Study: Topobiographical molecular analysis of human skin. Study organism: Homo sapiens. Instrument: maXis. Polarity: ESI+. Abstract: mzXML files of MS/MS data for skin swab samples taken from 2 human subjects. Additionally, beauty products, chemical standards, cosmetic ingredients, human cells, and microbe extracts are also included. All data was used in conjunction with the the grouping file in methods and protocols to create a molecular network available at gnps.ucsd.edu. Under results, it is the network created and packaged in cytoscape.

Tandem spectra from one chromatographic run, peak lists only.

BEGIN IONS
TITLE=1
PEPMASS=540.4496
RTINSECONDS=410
457.3499 100
458.3499 54
523.4203 49
540.4426 34
133.0848 28
459.3566 24
327.1999 22
538.3916 21
283.2603 19
227.1995 18
177.1139 17
124.0789 17
197.2240 13
329.3096 12
438.4028 11
311.2887 11
328.2012 11
524.4216 10
END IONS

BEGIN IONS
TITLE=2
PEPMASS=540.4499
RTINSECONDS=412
523.4201 100
457.3492 88
133.0843 67
327.2011 50
458.3540 47
524.4238 47
540.4438 36
285.2760 31
329.3078 30
459.3483 26
177.1115 24
227.2008 22
241.2520 22
213.2653 21
228.2051 17
239.1516 16
171.1367 15
538.3843 15
END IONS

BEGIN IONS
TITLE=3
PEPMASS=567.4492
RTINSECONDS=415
171.1374 100
199.1683 17
133.0844 14
283.2621 9
172.1384 8
285.2713 7
284.2698 7
241.2577 6
459.3279 6
485.4023 6
491.3001 6
124.0799 5
143.1052 5
175.0877 5
197.2304 5
297.2986 4
97.0671 4
221.1390 4
END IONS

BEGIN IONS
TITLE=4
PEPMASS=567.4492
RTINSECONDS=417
171.1381 100
177.1114 44
567.4482 35
133.0881 28
199.1679 28
172.1397 23
329.3035 23
283.1798 22
101.0594 21
283.2605 19
284.2651 19
143.1069 18
285.2791 18
135.1027 15
417.3511 14
117.0923 14
124.0790 14
289.1936 14
END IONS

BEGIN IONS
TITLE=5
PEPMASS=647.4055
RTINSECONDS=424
567.4472 100
133.0850 84
177.1119 51
285.2786 41
371.2296 34
568.4515 33
221.1378 33
329.3038 29
311.2940 23
569.4565 15
523.4143 14
265.1644 12
117.0905 12
241.2518 12
286.2816 11
330.3164 10
372.2293 10
144.0750 9
END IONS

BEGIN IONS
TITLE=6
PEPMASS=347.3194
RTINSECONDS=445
151.0955 100
133.0846 47
152.0993 12
107.0676 7
97.0996 5
347.3165 5
127.1484 5
155.1794 4
89.0582 4
197.2249 3
111.1166 3
141.1630 3
113.1315 3
285.2778 3
134.0889 2
128.1508 2
156.1799 2
125.1320 2
END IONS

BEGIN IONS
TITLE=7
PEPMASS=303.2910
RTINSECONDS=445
107.0683 100
127.1497 12
113.1275 12
89.0573 12
141.1616 12
111.1143 11
90.0602 10
155.1758 10
150.0778 9
241.2537 9
109.0735 9
128.1465 9
108.9656 8
END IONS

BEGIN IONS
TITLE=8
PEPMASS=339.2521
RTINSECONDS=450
339.2521 100
269.7834 10
240.2262 8
238.2176 6
143.1098 6
263.0820 5
336.8454 5
337.1046 5
269.0163 5
END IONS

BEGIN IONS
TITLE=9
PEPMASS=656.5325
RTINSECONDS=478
656.5309 100
639.5070 71
177.1129 34
133.0844 30
640.5042 29
313.3075 28
221.1381 19
269.2856 17
415.2579 16
309.2766 15
327.2065 14
357.3366 13
445.3848 11
265.1606 11
314.3124 10
416.2547 9
551.4549 9
642.5109 9
END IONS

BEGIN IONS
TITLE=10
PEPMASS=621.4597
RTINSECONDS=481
227.2012 100
171.1383 46
228.2042 15
172.1415 5
199.1684 4
345.2647 3
471.3685 3
255.2309 3
143.1065 3
289.1977 2
109.0982 2
133.0826 2
515.3948 2
333.2280 2
290.2067 2
200.1705 1
127.1137 1
389.2936 1
END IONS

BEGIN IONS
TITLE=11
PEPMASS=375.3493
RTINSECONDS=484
151.0958 100
133.0851 72
111.1134 25
375.3475 19
155.1757 18
107.0694 14
127.1466 12
169.1909 12
225.2529 12
134.0875 11
165.1080 11
94.0595 10
152.0957 9
125.1363 9
113.1308 9
141.1632 9
114.1324 8
270.2735 7
END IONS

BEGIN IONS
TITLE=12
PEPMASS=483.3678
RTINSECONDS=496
483.3677 100
133.0922 2
311.2905 2
380.3797 2
149.1072 1
312.3021 1
239.1430 1
480.3126 1
127.1511 1
464.4030 1
227.1980 1
231.1012 1
313.3010 1
271.2192 1
357.3396 1
463.4046 1
169.0306 1
127.1130 1
END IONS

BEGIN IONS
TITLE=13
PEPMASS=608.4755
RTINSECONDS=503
227.2010 100
529.4077 81
171.1375 39
530.4111 31
143.1052 29
508.4296 18
228.2038 14
608.4769 14
255.2305 13
531.4079 7
525.4552 6
256.2389 5
172.1431 5
507.4358 5
509.4330 5
313.3087 4
524.4523 4
144.1083 4
END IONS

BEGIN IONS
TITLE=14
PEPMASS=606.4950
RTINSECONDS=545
227.2009 100
228.2031 17
283.2633 13
199.1674 10
255.2336 9
171.1384 8
309.2769 7
483.4069 7
451.3593 5
229.2066 4
301.2372 4
284.2701 4
310.2821 3
256.2352 3
345.2566 3
604.5134 3
527.4312 3
528.4276 3
END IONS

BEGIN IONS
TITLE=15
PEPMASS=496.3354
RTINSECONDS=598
496.3328 100
263.0823 25
368.2180 20
224.1047 18
421.2808 17
349.9124 16
439.2032 16
236.9148 16
283.2585 16
333.1109 16
479.8158 16
227.2058 16
202.0098 15
234.0735 15
250.8646 15
366.8302 15
409.2770 14
441.0138 14
END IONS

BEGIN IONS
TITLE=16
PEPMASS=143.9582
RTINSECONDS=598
97.9680 100
128.9610 62
101.9486 58
126.9663 48
129.9701 43
100.9533 32
125.9831 30
98.9602 30
141.9818 29
99.9672 25
116.9710 24
118.9659 23
131.9574 20
115.9678 19
119.9717 17
116.0033 14
127.9709 13
103.9571 12
END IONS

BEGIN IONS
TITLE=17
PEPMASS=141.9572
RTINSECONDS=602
97.9661 100
126.9641 28
98.9600 20
108.9552 20
141.9575 19
118.9425 13
136.9699 13
114.9710 12
100.9302 11
99.9665 11
118.9642 10
119.9715 10
125.9701 10
128.9628 10
117.9768 9
128.9393 9
113.9610 9
129.9697 9
END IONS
